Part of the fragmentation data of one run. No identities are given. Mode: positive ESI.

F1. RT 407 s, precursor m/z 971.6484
437.264 100
438.267 42
971.655 41
497.325 36
498.326 29
515.339 25
351.126 13
387.242 13
969.605 13
367.218 13
439.265 12
499.342 12
479.311 12
301.206 11
285.213 11
547.355 10
235.147 10
363.261 10

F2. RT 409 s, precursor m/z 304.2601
304.262 100
166.121 40
216.182 15
257.183 13
111.079 9
190.906 9
237.169 9
281.117 9
236.198 8
183.115 8
209.177 8
211.150 8
161.126 8
121.096 8
159.116 7
223.177 7
143.089 7
160.029 7

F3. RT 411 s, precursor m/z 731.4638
377.231 100
378.232 36
379.238 10
145.063 7
694.651 7
245.068 7
223.142 6
311.243 6
262.227 6
273.080 6
276.107 6
319.223 6
331.131 6
339.297 6
422.718 6
209.013 6
407.002 6
365.122 5

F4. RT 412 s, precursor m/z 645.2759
563.354 100
645.281 96
643.282 90
564.355 68
249.146 25
527.334 19
565.360 16
335.214 11
528.339 10
267.165 9
476.946 9
642.260 9
440.297 9
207.093 8
567.372 8
587.358 8
222.159 8
291.207 8

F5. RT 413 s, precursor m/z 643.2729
643.277 100
563.354 58
249.146 47
564.357 26
641.265 19
250.152 16
527.334 14
641.426 10
317.168 9
565.355 8
212.083 8
626.265 8
587.350 8
523.814 8
553.198 8
286.320 7
489.260 7
547.359 7

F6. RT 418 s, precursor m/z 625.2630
625.270 100
513.312 26
623.254 18
401.154 14
545.340 13
547.354 11
181.123 10
543.317 10
233.040 10
587.282 8
569.271 8
165.083 8
402.147 8
430.265 8
515.216 8
623.392 8
497.207 7
322.239 7

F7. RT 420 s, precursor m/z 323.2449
321.240 100
320.946 10
323.247 10
242.988 7
197.158 7
163.107 7
235.046 6
244.131 6
291.163 6
141.870 6
296.105 6
307.232 6
193.151 5
293.201 5
321.142 5
282.169 5
92.058 5
318.799 5

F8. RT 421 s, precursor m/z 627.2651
625.266 100
627.269 84
545.335 24
514.321 21
321.243 14
249.140 13
513.319 13
317.213 13
624.257 12
625.354 11
216.104 11
285.236 11
547.355 10
563.415 10
150.121 10
327.792 10
613.397 10
588.258 10

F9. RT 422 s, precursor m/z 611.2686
611.271 100
529.349 87
609.274 61
530.355 32
497.327 20
469.287 15
498.317 14
531.351 14
446.290 14
321.238 11
552.222 11
348.665 11
161.063 11
609.145 11
609.400 11
345.241 10
198.973 10
279.161 10

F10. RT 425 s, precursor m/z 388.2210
388.221 100
311.255 43
312.261 14
353.248 13
239.178 12
191.157 11
357.266 10
179.066 10
100.078 9
207.107 9
300.167 9
317.107 9
119.050 9
369.279 9
222.076 8
259.132 8
306.148 8
316.200 8

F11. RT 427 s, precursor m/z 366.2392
366.244 100
347.165 35
302.143 32
173.025 32
253.195 31
230.129 29
212.120 29
219.017 29
332.243 29
129.039 28
159.111 28
284.212 28
158.843 27
255.153 27
281.067 27
121.100 26
187.888 25
189.172 25

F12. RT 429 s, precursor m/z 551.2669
551.268 100
435.251 28
507.274 28
109.102 19
421.240 17
399.152 14
434.242 13
401.151 12
533.257 12
478.238 11
453.332 11
508.268 10
163.111 10
221.154 10
301.219 9
437.289 9
315.231 9
549.247 9

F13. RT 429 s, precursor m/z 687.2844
687.289 100
605.364 83
685.290 53
545.346 46
606.370 35
607.365 15
546.351 14
215.137 12
385.235 11
529.352 10
609.266 10
290.070 9
527.328 9
607.253 9
179.139 9
369.236 9
169.097 9
429.261 9

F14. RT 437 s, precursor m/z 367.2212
367.223 100
326.240 59
329.171 39
365.261 18
255.048 15
365.221 15
271.172 10
105.073 9
288.128 9
237.236 9
286.172 9
327.249 9
209.131 9
305.252 9
344.255 8
85.908 8
187.002 8
303.123 7

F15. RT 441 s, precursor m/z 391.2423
391.244 100
352.128 7
223.130 7
389.263 7
262.180 6
149.022 4
279.158 3
272.146 3
263.174 3
189.087 3
351.128 3
361.145 3
289.155 3
333.169 2
372.722 2
119.091 2
361.696 2
161.136 2

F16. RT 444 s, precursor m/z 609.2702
609.271 100
607.255 41
529.349 34
530.351 17
497.336 11
333.176 10
511.333 10
408.666 9
229.152 9
436.692 8
551.409 8
226.125 8
383.258 8
441.258 8
430.231 8
121.065 8
214.172 8
307.683 8

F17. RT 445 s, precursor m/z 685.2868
685.293 100
605.363 54
606.366 14
320.227 14
319.225 13
545.351 12
343.220 11
385.235 11
546.340 10
125.097 7
353.215 7
391.246 7
181.124 7
607.375 7
326.247 6
371.256 6
648.304 6
219.096 6

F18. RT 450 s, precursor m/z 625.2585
625.265 100
623.255 40
513.316 15
545.344 12
514.317 8
546.345 8
543.326 7
319.225 7
487.313 5
605.245 5
528.334 5
528.370 5
544.341 4
319.175 4
247.129 4
607.247 4
177.085 4
465.153 4

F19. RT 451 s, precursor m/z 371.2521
371.255 100
369.240 12
273.159 3
219.128 3
164.093 3
105.072 2
277.180 2
277.143 2
369.380 2
114.122 2
223.121 2
369.137 2
141.960 2
352.132 2
354.187 2
227.113 2
282.169 2
331.214 2

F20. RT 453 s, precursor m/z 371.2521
371.256 100
273.161 27
223.115 9
313.125 8
369.239 7
242.129 6
219.078 6
353.360 6
339.271 5
195.106 5
331.678 5
340.184 5
352.230 5
369.303 5
101.058 5
217.094 5
264.159 5
275.198 5

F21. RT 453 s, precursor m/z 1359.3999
691.199 100
693.199 53
689.201 47
692.202 27
694.199 17
690.204 16
695.207 5
611.281 3
1359.413 2
610.273 2
1357.378 2
692.096 2
1112.894 1
498.682 1
698.101 1
352.264 1
688.298 1
512.502 1

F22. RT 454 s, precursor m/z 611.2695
609.273 100
611.272 94
529.348 40
608.302 14
530.352 12
528.318 9
120.094 8
531.369 8
346.002 8
184.088 8
303.039 8
511.333 8
527.324 7
107.084 7
287.206 7
495.740 7
289.176 7
346.202 7

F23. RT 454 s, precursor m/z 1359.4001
691.199 100
689.201 45
693.199 34
692.203 28
694.205 14
690.197 11
689.107 6
625.150 5
695.207 5
478.303 4
896.100 4
186.961 4
690.283 4
961.392 4
218.122 4
355.211 4
612.274 4
203.028 4

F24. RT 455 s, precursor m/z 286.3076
286.310 100
229.113 9
243.143 8
238.160 8
284.344 8
122.156 8
243.242 8
124.008 7
207.164 7
172.118 7
153.175 7
225.120 7
61.997 6
252.910 6
182.122 6
162.953 6
179.086 6
209.116 6

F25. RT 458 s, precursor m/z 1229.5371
627.268 100
625.269 99
628.272 31
626.273 31
545.343 15
629.262 7
546.357 7
623.268 4
543.316 3
628.578 3
624.259 2
767.460 2
547.341 2
574.495 2
626.761 2
282.912 2
516.189 2
625.548 2

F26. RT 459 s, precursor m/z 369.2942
369.296 100
367.242 45
366.241 11
335.222 10
171.117 10
323.130 9
194.104 8
290.148 8
147.117 8
189.158 8
343.884 8
198.067 8
339.124 8
154.857 7
326.238 7
313.121 7
111.045 7
148.123 7

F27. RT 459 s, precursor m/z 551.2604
551.262 100
163.110 20
523.269 17
463.211 16
534.266 16
401.145 14
309.133 11
211.153 11
533.254 11
495.268 10
527.008 10
108.102 10
307.141 10
347.121 9
522.267 9
549.344 9
325.203 9
165.130 9

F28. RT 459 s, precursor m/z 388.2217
388.225 100
386.233 6
149.021 6
195.070 4
219.111 4
109.099 3
190.101 3
367.274 3
271.214 3
121.025 3
148.082 3
267.168 3
325.214 3
168.135 3
145.098 3
153.054 3
221.109 3
258.150 3

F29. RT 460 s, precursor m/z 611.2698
611.274 100
609.274 85
529.348 48
530.350 12
445.290 10
531.350 4
575.393 3
429.258 2
608.266 2
344.231 2
608.922 2
607.802 2
173.132 2
249.160 2
432.969 2
593.266 2
609.441 2
527.331 2

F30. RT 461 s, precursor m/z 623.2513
545.344 100
546.352 33
385.243 19
623.258 18
425.152 18
319.190 16
429.255 15
514.324 14
509.211 14
430.268 13
177.092 13
325.099 12
179.102 11
195.056 11
357.196 11
593.236 11
241.102 10
430.202 10

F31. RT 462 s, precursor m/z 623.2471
545.341 100
546.348 25
513.321 22
177.092 21
466.179 17
107.086 17
593.249 16
595.235 16
465.166 16
473.278 16
543.323 15
423.154 14
177.129 14
249.150 14
183.136 13
623.250 13
333.211 13
514.313 13

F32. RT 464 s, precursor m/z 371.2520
371.255 100
369.242 12
369.298 9
311.191 7
223.112 6
273.155 5
231.136 5
292.210 5
358.244 4
351.234 4
316.157 4
326.655 4
173.017 4
363.709 4
368.228 4
369.103 4
153.093 4
231.211 4

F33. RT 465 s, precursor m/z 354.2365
354.241 100
338.347 13
236.131 9
307.259 6
227.123 6
283.312 6
254.009 6
227.156 6
246.044 6
301.189 5
309.139 5
264.150 5
114.095 5
259.113 5
320.059 5
101.076 5
215.177 5
313.195 5

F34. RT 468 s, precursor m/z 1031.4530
691.197 100
689.197 53
693.195 35
690.197 25
609.275 24
692.203 24
694.193 18
612.278 12
610.280 11
611.271 11
360.232 9
363.251 8
323.071 7
695.190 7
422.259 7
683.085 7
672.294 7
458.966 6

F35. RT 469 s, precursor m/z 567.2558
567.260 100
523.263 20
476.219 10
421.237 10
450.246 10
477.218 9
452.233 9
540.264 9
549.255 8
524.269 8
407.213 7
480.235 7
449.232 7
284.209 7
465.225 7
539.259 7
435.201 7
399.159 6

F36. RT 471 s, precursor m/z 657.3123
657.313 100
655.317 80
319.226 14
545.164 14
507.741 14
575.390 13
185.118 12
247.154 11
441.350 11
560.240 11
257.147 11
282.226 10
320.130 10
389.227 10
652.266 10
186.072 10
263.172 10
311.192 10

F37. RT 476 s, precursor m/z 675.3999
675.406 100
555.364 69
556.366 37
495.341 21
345.237 15
654.222 12
672.295 9
557.370 8
590.361 8
496.351 7
536.267 7
615.381 7
618.195 7
149.096 7
153.057 7
454.789 7
513.349 6
609.266 6

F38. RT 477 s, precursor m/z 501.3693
501.377 100
226.950 16
451.946 11
105.071 11
281.244 11
255.143 10
133.987 10
470.833 10
315.800 9
391.221 9
410.716 9
267.052 9
494.363 9
231.145 9
177.112 9
320.868 9
423.209 9
487.202 9

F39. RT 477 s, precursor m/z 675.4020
675.405 100
555.364 98
495.343 33
556.365 31
557.377 13
496.354 12
672.295 12
615.386 11
590.366 10
654.203 9
454.344 8
345.237 8
655.233 7
673.290 7
616.396 7
537.357 7
592.370 6
665.817 6

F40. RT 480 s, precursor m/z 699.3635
631.381 100
511.340 67
632.389 45
512.344 33
571.360 26
513.348 12
571.435 11
697.344 11
642.820 10
572.369 10
633.388 10
324.683 9
478.268 9
349.056 9
162.955 9
199.074 8
653.380 8
632.487 8

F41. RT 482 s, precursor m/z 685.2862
685.291 100
605.366 74
606.366 23
545.346 9
607.374 8
345.239 7
429.251 5
473.291 4
546.358 4
527.334 3
603.338 3
605.283 3
179.102 3
569.262 3
193.157 3
165.090 2
650.208 2
421.205 2

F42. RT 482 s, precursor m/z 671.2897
671.292 100
669.292 73
589.370 59
529.356 32
555.361 32
530.354 25
512.341 23
345.232 20
635.185 18
590.372 17
259.171 16
471.349 15
511.334 14
299.202 14
591.299 13
668.932 12
229.094 12
531.360 12

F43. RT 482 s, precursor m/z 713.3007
571.358 100
713.311 43
572.355 41
711.309 36
653.284 27
345.242 26
651.288 21
573.371 19
346.242 17
631.381 12
652.294 11
318.668 10
654.274 9
387.253 9
232.148 8
246.122 8
205.123 7
388.234 7

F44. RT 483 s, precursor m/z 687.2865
685.292 100
687.290 95
605.365 80
606.368 41
607.374 20
545.341 19
609.261 17
473.277 17
529.347 12
547.363 10
388.246 10
610.285 9
611.267 9
233.152 9
347.848 8
139.113 8
131.013 7
141.092 7

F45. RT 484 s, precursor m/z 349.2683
349.271 100
329.247 7
347.252 6
301.218 5
311.164 4
245.128 4
283.204 4
236.125 4
191.141 3
133.064 3
201.167 3
205.157 3
331.239 3
221.112 3
213.123 3
171.115 3
272.173 3
123.110 2

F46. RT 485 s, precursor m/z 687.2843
605.362 100
687.289 71
685.289 51
606.372 35
607.372 17
609.260 13
529.355 9
545.336 8
349.271 7
233.157 7
163.109 6
473.291 6
325.206 6
468.223 6
672.881 5
491.210 5
178.961 4
265.136 4

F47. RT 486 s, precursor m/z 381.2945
381.300 100
334.156 13
301.237 12
137.136 10
281.094 10
305.213 10
326.338 10
175.036 10
169.105 9
175.115 9
271.133 9
345.199 9
195.065 9
253.113 9
253.192 9
175.090 9
214.915 9
342.976 9

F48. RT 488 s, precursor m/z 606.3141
529.349 100
527.333 89
603.394 48
604.403 44
530.347 42
604.326 41
127.108 40
495.308 34
315.184 34
528.340 33
445.279 29
559.235 27
155.107 27
606.322 26
217.127 25
504.267 25
319.222 24
183.065 23

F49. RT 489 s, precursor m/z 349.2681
349.270 100
303.230 9
331.266 7
347.255 7
257.222 5
139.112 4
285.221 4
286.226 4
301.213 4
171.115 4
311.166 4
105.071 4
145.098 4
169.100 4
215.186 3
207.100 3
257.188 3
236.169 3

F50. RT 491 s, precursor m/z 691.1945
691.202 100
611.271 95
609.276 86
689.204 56
610.273 40
612.280 35
687.289 23
529.354 16
530.357 13
613.284 13
606.361 10
350.274 9
607.391 9
688.298 8
349.272 7
147.113 7
200.067 6
446.293 6

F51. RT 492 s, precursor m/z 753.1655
753.171 100
751.172 70
689.198 43
707.165 40
625.240 32
609.277 29
709.159 28
627.245 26
673.242 24
705.168 22
545.171 22
390.267 17
708.162 16
605.363 15
441.106 15
389.269 14
361.166 13
643.249 13

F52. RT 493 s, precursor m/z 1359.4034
691.200 100
693.199 47
689.203 46
692.202 34
690.205 17
694.202 14
687.287 3
695.206 2
609.274 2
685.298 1
688.286 1
611.273 1
686.294 1
612.279 1
692.109 1

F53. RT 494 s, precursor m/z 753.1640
753.167 100
751.174 63
709.168 41
689.199 36
707.160 35
625.241 28
545.168 25
545.317 25
609.274 23
463.234 21
627.237 21
708.175 19
706.169 17
691.203 15
563.166 15
220.146 14
379.182 13
546.156 13

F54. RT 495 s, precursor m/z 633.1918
631.381 100
511.338 99
512.341 31
571.356 23
572.364 11
513.340 6
405.157 5
631.236 5
444.777 4
313.118 4
221.119 4
371.149 4
618.193 4
621.989 4
427.305 4
263.127 4
190.170 4
261.051 4

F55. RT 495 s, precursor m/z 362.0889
263.161 100
347.258 39
222.159 28
149.092 18
277.172 13
193.119 12
237.145 12
245.224 12
313.123 11
251.158 11
239.164 11
263.236 11
360.362 11
291.198 11
322.125 11
123.039 10
223.169 10
148.083 9

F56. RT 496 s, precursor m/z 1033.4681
691.199 100
693.196 63
689.199 50
692.205 33
690.203 21
694.199 17
609.278 12
611.276 11
365.266 6
612.271 6
610.270 4
695.186 4
687.282 3
362.928 3
668.489 3
263.164 3
671.286 3
686.856 3

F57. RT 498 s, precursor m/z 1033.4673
691.196 100
693.195 69
689.201 49
692.203 44
690.207 34
609.275 32
694.199 22
611.270 16
612.277 16
610.288 15
695.214 10
365.265 9
159.134 8
263.159 7
530.354 7
242.926 6
404.752 6
390.969 5

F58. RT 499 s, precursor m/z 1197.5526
609.276 100
611.273 96
612.277 29
610.277 29
613.284 8
529.352 3
611.180 2
614.278 2
609.023 2
606.308 2
530.365 2
487.194 2
297.106 1
489.206 1
610.043 1
612.457 1
211.127 1
445.453 1

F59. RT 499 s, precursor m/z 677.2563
609.275 100
611.273 91
529.345 83
610.277 52
530.354 44
612.276 35
673.247 14
528.155 13
675.404 13
335.287 12
675.270 12
675.462 12
675.198 11
276.259 11
674.221 11
385.920 10
568.894 10
564.843 10

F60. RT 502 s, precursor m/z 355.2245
355.227 100
247.088 11
325.212 11
313.188 10
95.098 9
288.917 9
157.059 8
277.084 8
323.139 8
221.116 8
264.158 8
282.689 8
325.716 8
266.135 7
196.092 7
223.124 7
282.195 7
101.096 7

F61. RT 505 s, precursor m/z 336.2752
336.279 100
187.131 13
223.117 10
112.027 6
172.097 6
205.149 6
264.157 6
124.075 6
238.108 6
165.099 6
313.124 6
131.003 5
196.132 5
235.135 5
202.019 5
149.021 5
247.076 5
275.136 5

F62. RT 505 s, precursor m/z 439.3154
439.318 100
339.288 62
379.263 46
401.256 39
299.222 29
195.123 21
365.267 21
213.162 17
229.161 16
241.156 16
437.326 14
265.194 13
380.259 12
340.282 12
353.147 11
167.092 10
339.788 10
165.076 10

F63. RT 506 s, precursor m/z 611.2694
609.273 100
611.273 97
529.349 69
530.351 31
531.354 6
527.331 5
485.231 4
249.184 4
165.125 4
528.333 3
259.203 3
608.270 3
155.111 3
394.100 3
237.147 3
608.343 3
151.110 3
177.136 3

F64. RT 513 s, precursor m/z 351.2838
351.287 100
333.270 13
349.268 11
348.260 5
273.157 5
311.297 5
334.280 5
349.194 4
331.296 4
195.014 4
149.129 4
313.126 4
303.760 4
201.174 4
332.661 3
186.988 3
213.182 3
311.103 3

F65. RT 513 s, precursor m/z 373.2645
373.269 100
371.257 23
331.134 18
137.102 9
313.124 9
240.141 9
273.163 9
217.135 8
264.153 8
223.115 8
314.117 8
135.060 8
322.121 8
173.130 7
323.130 7
215.137 7
155.072 7
261.187 7

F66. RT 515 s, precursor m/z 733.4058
733.409 100
553.348 56
613.376 49
614.374 28
554.349 21
673.391 20
493.323 16
399.286 11
269.147 9
695.900 8
251.093 8
516.854 7
315.160 7
555.377 7
731.471 7
199.141 7
278.899 7
356.243 7

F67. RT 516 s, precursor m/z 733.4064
733.411 100
553.352 31
613.369 15
554.353 14
493.329 11
673.388 9
614.379 8
415.282 6
555.362 6
724.112 4
615.375 4
226.952 3
673.465 3
205.078 3
427.198 3
731.608 3
656.013 3
313.213 3

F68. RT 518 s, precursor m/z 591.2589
511.337 100
591.266 59
512.346 31
295.195 30
427.280 27
313.201 27
513.343 24
429.261 23
428.292 21
175.145 18
536.283 17
147.112 16
551.431 15
552.430 15
571.290 15
570.294 13
430.262 12
553.283 12

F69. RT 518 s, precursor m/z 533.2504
533.252 100
515.246 61
516.246 35
505.261 11
490.260 11
257.254 10
517.250 10
489.269 10
501.217 10
477.247 9
370.213 9
500.219 9
191.143 9
487.229 9
503.224 9
515.358 9
146.112 8
189.085 8

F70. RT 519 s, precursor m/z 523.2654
523.269 100
450.238 12
435.216 12
495.269 10
421.198 7
451.244 7
477.263 5
436.221 5
496.278 4
421.237 4
478.262 4
505.252 3
436.249 3
422.197 3
480.249 3
521.380 3
407.219 3
449.230 2

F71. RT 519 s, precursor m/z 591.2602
511.339 100
591.261 64
295.194 44
512.343 43
313.203 32
427.281 32
551.429 21
331.214 21
589.406 15
429.272 13
221.153 11
314.215 9
571.288 9
135.113 8
125.095 8
193.158 8
428.283 8
493.319 8

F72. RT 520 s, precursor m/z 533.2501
533.254 100
515.243 49
500.216 20
501.222 16
516.242 15
505.258 12
531.384 10
487.234 8
444.233 8
471.244 7
487.200 7
486.206 7
450.276 6
476.227 6
517.242 6
471.179 6
435.333 5
459.257 5

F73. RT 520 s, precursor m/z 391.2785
303.192 100
262.190 75
263.160 60
391.283 55
373.270 40
374.280 28
251.158 25
263.192 25
304.194 24
279.195 18
179.067 18
222.162 16
335.214 15
119.098 13
149.028 11
314.846 11
338.187 11
241.152 11

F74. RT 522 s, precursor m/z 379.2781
379.282 100
313.201 10
331.215 9
295.193 5
301.210 5
293.208 4
377.291 4
361.287 4
157.099 4
240.954 3
223.079 3
339.693 3
235.135 3
313.704 3
326.820 3
254.155 3
314.205 3
235.156 3

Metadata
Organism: Cyanobacteria
MS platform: maXis
Preparation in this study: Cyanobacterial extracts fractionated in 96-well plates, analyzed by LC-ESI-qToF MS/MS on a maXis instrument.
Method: LC-ESI-qToF MS/MS, maXis
Project: Cyanobacteria
Accession: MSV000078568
